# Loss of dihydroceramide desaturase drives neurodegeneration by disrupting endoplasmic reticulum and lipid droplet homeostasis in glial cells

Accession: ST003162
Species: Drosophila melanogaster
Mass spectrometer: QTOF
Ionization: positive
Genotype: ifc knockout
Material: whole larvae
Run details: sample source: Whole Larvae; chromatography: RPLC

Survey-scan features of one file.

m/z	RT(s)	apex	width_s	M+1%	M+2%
369.297	540	4.8e3	6	-	-
391.352	541	1.3e3	7	-	-
241.222	545	3.2e3	107	-	-
228.197	548	2.2e3	8	-	-
325.271	550	3.1e3	6	-	-
320.316	550	5.5e3	5	23	-
303.290	550	4.7e3	6	-	-
462.844	551	1.5e3	232	-	-
371.101	551	4.9e3	6	-	-
581.185	551	1.4e3	5	53	45
537.149	551	1.3e3	5	-	-
372.102	552	2.4e3	4	-	-
266.244	561	2.4e3	101	-	-
225.209	568	3.8e3	107	-	-
453.229	571	2.4e3	103	-	-
123.091	578	1.9e3	121	-	-
387.305	579	1.4e3	4	-	-
539.349	580	4.2e3	6	36	-
517.367	580	2.8e3	6	38	-
228.197	582	1.7e3	10	-	-
399.209	582	1.6e3	99	-	-
355.242	585	1.9e3	107	-	-
52.005	591	1.4e3	28	-	-
411.326	593	2.2e3	7	-	-
543.382	599	2.0e3	6	-	-
565.364	599	3.7e3	6	36	-
274.157	602	1.3e3	17	-	-
552.403	602	1.3e3	8	-	-
264.899	610	1.7e3	152	-	-
439.213	612	1.9e3	80	-	-
548.427	615	1.3e3	18	-	-
450.379	616	1.9e3	8	31	-
455.334	616	9.0e3	7	31	6
415.342	616	1.5e3	6	-	-
471.308	617	1.7e3	6	36	-
284.295	622	1.7e3	11	-	-
1284.042	624	2.1e3	7	-	-
1600.057	624	6.8e3	7	-	-
1279.647	624	4.6e3	7	-	-
1610.045	624	1.4e3	7	-	-
